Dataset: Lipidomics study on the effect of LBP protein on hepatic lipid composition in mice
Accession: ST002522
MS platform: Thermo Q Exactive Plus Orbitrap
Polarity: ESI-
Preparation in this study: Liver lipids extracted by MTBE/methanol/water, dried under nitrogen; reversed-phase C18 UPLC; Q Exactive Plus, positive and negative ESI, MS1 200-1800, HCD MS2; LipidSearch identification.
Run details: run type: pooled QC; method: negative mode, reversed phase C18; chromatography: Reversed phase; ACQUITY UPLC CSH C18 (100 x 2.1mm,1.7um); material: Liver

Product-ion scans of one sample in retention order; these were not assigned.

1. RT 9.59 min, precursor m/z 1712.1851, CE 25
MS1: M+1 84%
[99.1724, 3], [124.5625, 3], [126.2050, 4], [169.4271, 3], [201.2223, 4], [283.2398, 13], [283.2654, 19], [301.2050, 5], [301.2384, 8], [327.2323, 47], [508.3392, 9], [818.5717, 100], [976.0645, 4], [1011.7702, 4]

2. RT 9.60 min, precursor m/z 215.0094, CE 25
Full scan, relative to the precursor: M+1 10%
[214.9598, 1], [215.0093, 100], [215.1272, 1]

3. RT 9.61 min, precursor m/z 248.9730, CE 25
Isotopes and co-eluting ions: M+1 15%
[248.9730, 100], [249.0362, 1]

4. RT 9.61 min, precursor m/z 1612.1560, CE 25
[168.0421, 5], [224.0684, 3], [255.2327, 100], [256.2365, 22], [283.2364, 5], [283.2692, 26], [284.2681, 6], [301.2378, 8], [327.2327, 52], [328.2359, 15], [480.3105, 5], [508.3408, 7], [509.3442, 4], [718.5394, 63], [719.5440, 47], [818.5715, 62], [819.5738, 66], [879.6018, 3]

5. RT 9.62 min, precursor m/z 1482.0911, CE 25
[205.1954, 2], [259.2435, 6], [260.2469, 2], [269.2491, 3], [303.2328, 100], [304.2365, 31], [329.2491, 15], [330.2512, 6], [436.2820, 2], [444.2901, 4], [462.2975, 13], [463.3025, 6], [722.5136, 4], [748.5303, 48], [749.5339, 52], [752.5229, 7]

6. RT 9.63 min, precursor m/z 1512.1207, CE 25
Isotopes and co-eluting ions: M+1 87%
[79.8370, 4], [255.2327, 100], [303.2335, 3], [480.3102, 6], [716.5795, 5], [717.5829, 4], [718.5391, 100], [778.5582, 7]

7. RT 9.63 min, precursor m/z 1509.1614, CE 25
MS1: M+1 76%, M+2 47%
[79.5076, 3], [168.0423, 4], [255.2325, 8], [303.2331, 4], [329.2491, 3], [715.5763, 100], [718.5383, 7], [748.5226, 2], [749.5333, 3], [775.5884, 3]

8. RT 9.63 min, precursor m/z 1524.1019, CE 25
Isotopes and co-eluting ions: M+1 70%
[90.2066, 4], [98.2661, 5], [104.9300, 4], [154.0155, 4], [281.2472, 11], [283.2372, 9], [283.2647, 26], [285.2579, 7], [301.2344, 17], [303.2320, 14], [327.2328, 64], [328.2379, 5], [329.2477, 22], [480.3077, 12], [568.6925, 5], [722.5141, 8], [764.5189, 11], [790.5386, 100]

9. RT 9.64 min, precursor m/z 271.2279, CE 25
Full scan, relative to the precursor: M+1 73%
[225.2218, 8], [271.2279, 100]

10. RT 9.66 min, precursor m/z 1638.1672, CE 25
[255.2338, 34], [256.2359, 11], [281.2488, 100], [282.2510, 19], [283.2705, 25], [284.2696, 9], [301.2279, 12], [327.2329, 61], [328.2357, 18], [397.0315, 5], [480.3136, 6], [508.3429, 9], [744.5542, 66], [745.5588, 69], [818.5707, 72], [819.5738, 73], [879.6036, 5], [1228.4993, 5]

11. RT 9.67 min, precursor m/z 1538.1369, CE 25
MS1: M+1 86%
[79.8370, 3], [82.7277, 3], [168.0425, 3], [255.2328, 100], [281.2484, 61], [462.2964, 2], [480.3091, 8], [715.5784, 3], [716.5812, 5], [717.5818, 4], [718.5394, 72], [744.5557, 79], [778.5580, 5], [804.5780, 5]

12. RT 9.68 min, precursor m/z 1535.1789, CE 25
[79.5076, 4], [168.0422, 5], [255.2322, 2], [281.2489, 6], [329.2495, 3], [715.5763, 100], [744.5533, 7], [774.5410, 2], [775.5809, 3]

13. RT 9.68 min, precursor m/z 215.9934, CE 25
[144.0080, 2], [215.9931, 100]

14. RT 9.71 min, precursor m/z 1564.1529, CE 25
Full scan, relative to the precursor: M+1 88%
[82.7275, 4], [255.2328, 31], [281.2484, 88], [480.3097, 6], [744.5553, 100], [804.5767, 6]

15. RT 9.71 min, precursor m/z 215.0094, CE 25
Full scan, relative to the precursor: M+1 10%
[214.9605, 1], [215.0093, 100], [215.0482, 1], [215.0578, 1], [215.1283, 1]

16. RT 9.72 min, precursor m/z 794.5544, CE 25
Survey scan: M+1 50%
[168.0425, 4], [224.0687, 3], [255.2327, 15], [259.2430, 7], [281.2484, 40], [283.2640, 43], [303.2327, 100], [480.3094, 2], [508.3408, 8], [744.5557, 26]

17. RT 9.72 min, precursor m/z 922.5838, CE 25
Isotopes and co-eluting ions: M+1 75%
[110.9307, 7], [112.9847, 100], [152.9960, 7], [283.2695, 44], [301.2160, 17], [327.2327, 76], [419.2564, 14], [480.3097, 8], [790.5380, 75], [878.9142, 6], [922.5846, 73]

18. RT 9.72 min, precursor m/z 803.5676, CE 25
[110.9296, 3], [168.0434, 5], [224.0701, 3], [255.2327, 61], [256.2368, 17], [279.2327, 79], [280.2361, 55], [281.2126, 3], [281.2485, 100], [281.3010, 3], [301.2280, 8], [326.1949, 2], [480.3095, 9], [481.3137, 5], [686.2844, 2], [742.5441, 3], [743.5422, 81], [744.5560, 60]

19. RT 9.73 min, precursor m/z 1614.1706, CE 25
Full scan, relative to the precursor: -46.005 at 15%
[168.0427, 4], [255.2328, 35], [256.2362, 8], [259.2423, 5], [281.2484, 100], [282.2519, 25], [283.2641, 36], [284.2674, 9], [303.2328, 96], [304.2362, 26], [480.3094, 6], [508.3403, 8], [509.3446, 4], [744.5555, 72], [745.5590, 57], [794.5711, 67], [795.5743, 70], [804.5775, 4]

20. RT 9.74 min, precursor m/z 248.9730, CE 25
[248.9111, 1], [248.9730, 100], [249.0328, 1], [249.1497, 1]

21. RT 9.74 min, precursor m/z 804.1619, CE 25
[168.0422, 2], [255.2327, 31], [281.2484, 100], [480.3091, 6], [744.5555, 66]

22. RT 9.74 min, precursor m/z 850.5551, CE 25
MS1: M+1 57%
[224.0699, 4], [255.2327, 67], [281.2479, 22], [283.2433, 31], [303.2326, 3], [316.0913, 3], [327.2326, 100], [329.2484, 5], [462.2973, 4], [480.3068, 15], [744.5592, 22], [790.5394, 98]

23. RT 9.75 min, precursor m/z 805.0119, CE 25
[168.0426, 2], [255.2326, 33], [256.2358, 3], [281.2482, 100], [282.2516, 11], [480.3095, 5], [744.5551, 44], [745.5583, 16]

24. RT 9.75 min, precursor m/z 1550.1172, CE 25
[78.9576, 4], [87.8371, 3], [87.9486, 3], [140.0112, 8], [196.0382, 5], [229.1962, 6], [277.2168, 5], [283.2366, 14], [283.2693, 61], [284.2409, 5], [284.2671, 14], [327.2328, 100], [328.2362, 33], [480.3095, 21], [481.3128, 7], [740.5186, 4], [790.5398, 82], [791.5432, 90]

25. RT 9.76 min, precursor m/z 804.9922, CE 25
[168.0429, 2], [255.2327, 34], [256.2349, 4], [281.2485, 100], [282.2518, 13], [480.3093, 6], [744.5560, 41], [745.5590, 21]

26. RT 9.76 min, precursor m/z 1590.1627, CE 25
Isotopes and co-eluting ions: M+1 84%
[168.0428, 4], [255.2328, 35], [256.2365, 10], [279.2328, 4], [281.2486, 100], [283.2631, 7], [301.2264, 7], [303.2333, 18], [304.2347, 8], [718.5388, 9], [719.5403, 14], [720.5496, 6], [744.5561, 58], [770.4198, 4], [770.5711, 56], [794.5684, 9], [795.5738, 15], [796.5729, 8]

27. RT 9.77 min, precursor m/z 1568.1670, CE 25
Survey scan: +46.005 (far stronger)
[78.6210, 18], [208.6711, 17], [227.9711, 17], [229.3878, 32], [255.2329, 47], [256.2374, 22], [281.2485, 99], [282.2508, 85], [283.2543, 33], [434.8415, 23], [745.5593, 77], [746.5604, 100], [747.5626, 92], [748.5772, 30]

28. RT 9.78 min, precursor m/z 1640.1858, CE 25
[88.2854, 3], [168.0412, 4], [259.2436, 4], [279.2328, 11], [281.2119, 3], [281.2486, 100], [283.2642, 30], [303.2327, 74], [329.2480, 4], [506.3244, 4], [508.3419, 11], [744.5533, 7], [770.5709, 83], [770.7324, 3], [794.5718, 83], [820.5901, 8], [830.5999, 4], [854.5908, 5]

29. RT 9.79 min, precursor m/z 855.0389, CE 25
[168.0425, 2], [224.0692, 3], [259.2430, 6], [283.2641, 38], [284.2675, 4], [303.2328, 100], [304.2363, 11], [508.3409, 9], [794.5708, 44], [795.5746, 16]

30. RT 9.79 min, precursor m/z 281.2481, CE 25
[123.0411, 3], [281.2484, 100]

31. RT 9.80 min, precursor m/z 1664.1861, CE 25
[88.2847, 3], [88.3962, 3], [168.0426, 3], [259.2433, 5], [283.2643, 38], [284.2677, 9], [303.2330, 100], [304.2363, 28], [508.3413, 10], [509.3445, 3], [794.5715, 75], [795.5748, 71], [854.5934, 3], [855.5950, 3]

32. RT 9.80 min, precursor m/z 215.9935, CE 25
[144.0083, 2], [215.9933, 100]

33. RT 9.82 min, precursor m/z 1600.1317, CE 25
[78.9578, 2], [87.8369, 4], [140.0108, 4], [196.0374, 3], [229.1958, 4], [283.2371, 10], [283.2696, 42], [327.2328, 78], [462.2991, 2], [480.3095, 15], [790.5392, 100]

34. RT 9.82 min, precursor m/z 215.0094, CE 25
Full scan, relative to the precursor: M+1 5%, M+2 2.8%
[215.0094, 100], [215.0484, 1], [215.0585, 1], [215.1275, 1]

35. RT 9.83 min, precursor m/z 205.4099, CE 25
[81.0038, 34], [93.0334, 36], [113.0237, 100], [131.0350, 46], [161.0605, 47]

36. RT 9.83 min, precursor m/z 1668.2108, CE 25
[110.9316, 7], [144.8903, 8], [281.2478, 6], [283.2677, 56], [284.2681, 18], [303.2322, 53], [304.2357, 46], [305.2397, 15], [327.2325, 58], [480.3086, 10], [790.5394, 100], [794.5698, 14], [795.5762, 44], [796.5764, 56], [797.5801, 34], [798.5867, 8], [858.5222, 7], [1368.2622, 6]

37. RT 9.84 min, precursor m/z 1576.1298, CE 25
[78.9579, 3], [87.8367, 3], [140.0109, 5], [196.0372, 3], [229.1960, 4], [283.2373, 13], [283.2639, 42], [301.2065, 3], [327.2328, 81], [331.2633, 6], [462.2980, 3], [480.3098, 14], [766.5415, 5], [790.5400, 100], [791.5425, 2]

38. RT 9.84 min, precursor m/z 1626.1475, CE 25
[78.9581, 3], [87.8371, 4], [140.0111, 5], [196.0383, 4], [229.1962, 6], [249.1862, 2], [283.2377, 12], [283.2700, 46], [301.2355, 3], [309.2798, 10], [327.2328, 94], [462.3008, 2], [480.3110, 14], [790.5397, 100], [791.5418, 5], [816.5552, 16]

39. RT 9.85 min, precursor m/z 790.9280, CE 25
[78.9580, 3], [140.0111, 9], [177.1640, 2], [196.0381, 6], [229.1961, 7], [283.2367, 16], [283.2694, 75], [284.2409, 3], [284.2732, 8], [301.2116, 2], [327.2329, 100], [328.2357, 15], [462.2964, 3], [480.3100, 19], [481.3091, 3]

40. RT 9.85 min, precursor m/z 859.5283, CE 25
[87.9486, 4], [140.0114, 5], [196.0378, 4], [283.2366, 7], [283.2691, 37], [284.2413, 7], [284.2744, 21], [301.2407, 4], [303.2337, 4], [304.2368, 7], [305.2400, 6], [306.2428, 5], [327.2330, 53], [328.2363, 47], [480.3122, 9], [481.3109, 9], [791.5430, 100], [799.5914, 7]

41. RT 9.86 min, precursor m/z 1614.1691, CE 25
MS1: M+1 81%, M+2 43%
[168.0433, 6], [255.2323, 34], [256.2366, 8], [281.2486, 95], [282.2519, 25], [283.2646, 42], [284.2680, 8], [303.2327, 100], [304.2361, 29], [508.3427, 8], [744.5562, 79], [745.4070, 5], [745.5587, 69], [794.5706, 75], [795.5746, 73], [805.5824, 5], [854.5903, 5], [855.5880, 5]

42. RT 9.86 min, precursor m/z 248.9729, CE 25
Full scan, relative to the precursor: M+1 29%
[248.9109, 1], [248.9731, 100], [249.0349, 1], [249.1481, 1]

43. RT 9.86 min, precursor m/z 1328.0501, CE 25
[140.0108, 4], [196.0377, 3], [229.1957, 5], [283.2375, 12], [283.2700, 43], [327.2328, 84], [462.2980, 2], [480.3096, 15], [790.5396, 100]

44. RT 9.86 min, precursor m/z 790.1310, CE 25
[140.0110, 7], [196.0372, 4], [229.1958, 5], [283.2370, 15], [283.2695, 62], [327.2327, 100], [462.2994, 3], [480.3093, 18]

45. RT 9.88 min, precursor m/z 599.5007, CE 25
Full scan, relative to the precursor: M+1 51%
[110.9441, 65], [215.2247, 58], [301.2124, 100], [301.2476, 68], [314.0016, 59], [594.1078, 57]

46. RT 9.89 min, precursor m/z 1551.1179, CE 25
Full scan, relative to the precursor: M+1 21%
[78.9581, 3], [87.8373, 3], [87.9489, 2], [140.0112, 5], [196.0372, 5], [229.1958, 4], [283.2369, 13], [283.2696, 56], [284.2427, 7], [284.2680, 11], [301.2071, 3], [327.2329, 100], [328.2360, 32], [462.3026, 3], [480.3082, 15], [481.3128, 5], [790.5400, 83], [791.5431, 84]

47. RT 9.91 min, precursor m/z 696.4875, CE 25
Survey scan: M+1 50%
[100.9323, 11], [115.9197, 100], [158.9747, 86], [301.2379, 16], [461.4034, 5], [477.9982, 6]

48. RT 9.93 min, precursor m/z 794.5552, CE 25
[168.0425, 4], [224.0687, 3], [259.2430, 6], [281.2480, 2], [283.2643, 44], [303.2328, 100], [328.2369, 2], [329.2404, 2], [331.2655, 2], [332.2675, 3], [508.3408, 9]

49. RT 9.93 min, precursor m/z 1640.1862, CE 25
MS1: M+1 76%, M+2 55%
[85.6182, 4], [88.2848, 4], [168.0424, 4], [259.2426, 5], [279.2328, 89], [281.2486, 4], [283.2642, 61], [301.2216, 7], [303.2327, 85], [490.3299, 2], [508.3398, 14], [770.5708, 97], [793.6295, 2], [794.5711, 100], [830.5873, 5], [854.5912, 5]

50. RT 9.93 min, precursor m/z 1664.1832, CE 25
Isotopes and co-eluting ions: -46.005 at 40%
[84.8509, 3], [168.0422, 4], [198.6362, 3], [259.2436, 4], [279.2332, 5], [283.2647, 37], [284.2678, 7], [301.2237, 9], [303.2329, 100], [304.2360, 21], [508.3398, 11], [509.3374, 3], [771.5805, 5], [794.5711, 76], [795.5748, 69], [818.5753, 6], [819.5754, 7], [855.5932, 5]

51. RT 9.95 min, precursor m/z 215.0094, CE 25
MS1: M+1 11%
[214.9599, 1], [215.0094, 100], [215.1277, 1]

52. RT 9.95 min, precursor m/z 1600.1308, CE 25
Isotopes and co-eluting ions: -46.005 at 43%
[78.9581, 3], [87.8376, 4], [110.9236, 3], [131.0478, 3], [140.0107, 3], [145.9809, 3], [180.5364, 3], [283.2688, 46], [301.2060, 4], [327.2328, 79], [462.2980, 4], [480.3101, 16], [509.7174, 3], [711.3747, 3], [790.5400, 100], [1329.0577, 3]

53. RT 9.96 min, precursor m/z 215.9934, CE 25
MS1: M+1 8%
[144.0081, 2], [215.9931, 100]

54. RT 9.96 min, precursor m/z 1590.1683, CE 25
[255.2329, 34], [256.2360, 6], [279.1984, 6], [279.2328, 100], [280.2367, 25], [281.2483, 83], [282.2514, 22], [283.2643, 34], [284.2679, 11], [301.2209, 9], [480.3073, 7], [508.3416, 5], [744.5544, 79], [745.5594, 62], [770.5713, 80], [771.5750, 73], [804.5690, 6], [831.5773, 4]

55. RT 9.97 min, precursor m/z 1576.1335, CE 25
[78.9578, 4], [87.8368, 3], [87.9483, 3], [140.0109, 7], [196.0381, 5], [229.1955, 6], [283.2370, 13], [283.2695, 56], [284.2415, 5], [284.2674, 13], [303.2325, 3], [327.2329, 100], [328.2360, 31], [462.2946, 3], [480.3094, 17], [481.3143, 6], [790.5400, 83], [791.5430, 87]

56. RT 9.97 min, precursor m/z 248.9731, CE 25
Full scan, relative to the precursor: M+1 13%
[248.9730, 100], [249.0358, 1], [249.1492, 1]

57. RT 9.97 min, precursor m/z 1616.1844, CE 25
[85.6181, 4], [279.2328, 91], [283.2640, 30], [508.3407, 6], [770.5702, 100], [830.5927, 5]

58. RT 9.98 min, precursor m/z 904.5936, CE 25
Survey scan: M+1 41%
[108.1154, 2], [117.0182, 2], [140.0114, 4], [152.9949, 5], [168.0376, 3], [279.2327, 100], [283.2642, 42], [301.2377, 4], [328.0292, 2], [419.2549, 6], [480.3104, 5], [742.5396, 89], [784.5404, 3], [904.5936, 69]

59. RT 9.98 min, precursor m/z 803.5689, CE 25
[168.0420, 4], [224.0684, 2], [255.2325, 37], [256.2358, 19], [265.8877, 2], [279.2330, 100], [280.1269, 2], [280.2363, 69], [281.2479, 4], [301.2052, 4], [301.2443, 4], [480.3069, 6], [481.3137, 6], [622.7922, 3], [742.5344, 3], [743.5421, 90]

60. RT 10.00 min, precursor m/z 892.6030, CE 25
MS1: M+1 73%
[168.0429, 4], [224.0696, 5], [229.1954, 5], [283.2430, 34], [297.2796, 64], [301.2077, 2], [327.2328, 100], [504.3481, 3], [522.3568, 17], [832.5869, 94]

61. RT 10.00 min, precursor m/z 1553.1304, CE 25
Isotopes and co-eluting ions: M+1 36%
[140.0102, 2], [144.4658, 2], [160.8386, 2], [196.0374, 2], [254.1764, 3], [259.2431, 6], [283.2645, 39], [284.2675, 11], [301.2188, 8], [303.2328, 100], [304.2364, 29], [331.2665, 2], [480.3093, 8], [481.3150, 3], [536.9270, 2], [560.0139, 3], [766.5407, 58], [767.5425, 51]

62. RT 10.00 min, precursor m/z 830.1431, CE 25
[168.0417, 3], [279.2329, 100], [283.2641, 33], [508.3409, 6], [770.5708, 64]

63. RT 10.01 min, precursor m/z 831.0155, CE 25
[279.2329, 100], [280.2364, 8], [283.2642, 32], [284.2677, 2], [508.3405, 6], [770.5710, 49], [771.5744, 13]

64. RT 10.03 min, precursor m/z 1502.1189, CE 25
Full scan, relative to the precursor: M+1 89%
[79.6130, 2], [140.0109, 2], [255.2328, 45], [281.2485, 100], [301.2305, 4], [452.2780, 5], [716.5242, 77]

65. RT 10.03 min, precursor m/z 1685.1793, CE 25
[110.9282, 4], [111.8514, 4], [112.9847, 100], [113.9883, 4], [126.9366, 4], [173.4738, 3], [231.3577, 4], [279.2337, 12], [280.2381, 4], [283.2635, 5], [659.8856, 4], [770.5679, 12], [771.5704, 10], [898.5801, 4], [899.5967, 6], [1030.1923, 4], [1089.7053, 4], [1344.3510, 4]

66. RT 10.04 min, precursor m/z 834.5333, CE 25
[152.9948, 17], [279.2329, 50], [280.2363, 76], [281.2393, 65], [282.2420, 27], [283.2658, 62], [284.2680, 25], [285.2707, 20], [286.2732, 9], [303.2323, 25], [327.2321, 11], [419.2575, 30], [437.2662, 11], [747.4984, 28], [766.5409, 13], [772.5760, 13], [773.5775, 13], [774.5832, 100]

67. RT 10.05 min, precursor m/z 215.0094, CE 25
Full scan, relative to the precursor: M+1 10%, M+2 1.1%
[214.9601, 1], [215.0093, 100], [215.0483, 1], [215.0578, 1], [215.1277, 1]

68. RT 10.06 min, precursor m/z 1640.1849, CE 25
[87.6441, 6], [279.2328, 100], [279.2661, 8], [280.2375, 28], [283.2639, 72], [284.2678, 15], [301.2280, 16], [303.2330, 98], [304.2354, 22], [341.4742, 6], [508.3400, 17], [509.3492, 7], [770.5707, 76], [771.5757, 64], [794.5703, 75], [795.5760, 70], [996.5652, 5], [1370.1464, 6]

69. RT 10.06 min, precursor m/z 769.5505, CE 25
[140.0108, 6], [196.0370, 5], [259.2429, 6], [260.2466, 8], [279.2331, 4], [283.2639, 29], [284.2677, 42], [285.2709, 28], [286.2736, 9], [301.2190, 6], [303.2328, 65], [304.2364, 100], [305.2397, 68], [306.2423, 27], [481.3138, 6], [482.3184, 9], [483.3174, 6], [769.5491, 75]

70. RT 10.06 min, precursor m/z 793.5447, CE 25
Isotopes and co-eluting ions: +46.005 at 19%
[168.0419, 17], [255.2327, 37], [256.2357, 22], [269.2488, 48], [270.2517, 25], [281.2479, 22], [283.2690, 34], [284.2730, 34], [285.2702, 21], [303.2326, 19], [327.2326, 25], [328.2359, 55], [329.2405, 49], [330.2460, 20], [331.2650, 43], [332.2686, 44], [733.5601, 64], [793.5411, 100]

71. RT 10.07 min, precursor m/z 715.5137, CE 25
[110.9351, 5], [168.0439, 6], [255.2327, 50], [256.2362, 24], [279.2329, 100], [280.2355, 74], [281.2488, 56], [301.2188, 17], [347.9764, 5], [452.2800, 9], [453.2768, 7], [715.5156, 49]

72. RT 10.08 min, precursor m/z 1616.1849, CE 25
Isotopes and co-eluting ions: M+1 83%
[85.6183, 2], [85.7296, 2], [168.0421, 2], [279.2330, 100], [280.2363, 25], [283.2642, 32], [284.2679, 10], [508.3421, 6], [509.3429, 2], [770.5712, 68], [771.5745, 64], [830.5917, 3], [831.5970, 4]

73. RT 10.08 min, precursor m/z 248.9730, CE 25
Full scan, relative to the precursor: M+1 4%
[248.9731, 100], [249.0359, 1]

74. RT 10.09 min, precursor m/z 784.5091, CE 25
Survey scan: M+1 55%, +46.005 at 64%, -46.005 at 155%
[140.0111, 3], [253.2168, 5], [255.2330, 36], [279.2332, 4], [281.2123, 3], [281.2486, 100], [301.2133, 6], [349.2763, 5], [452.2783, 6], [716.5242, 63]
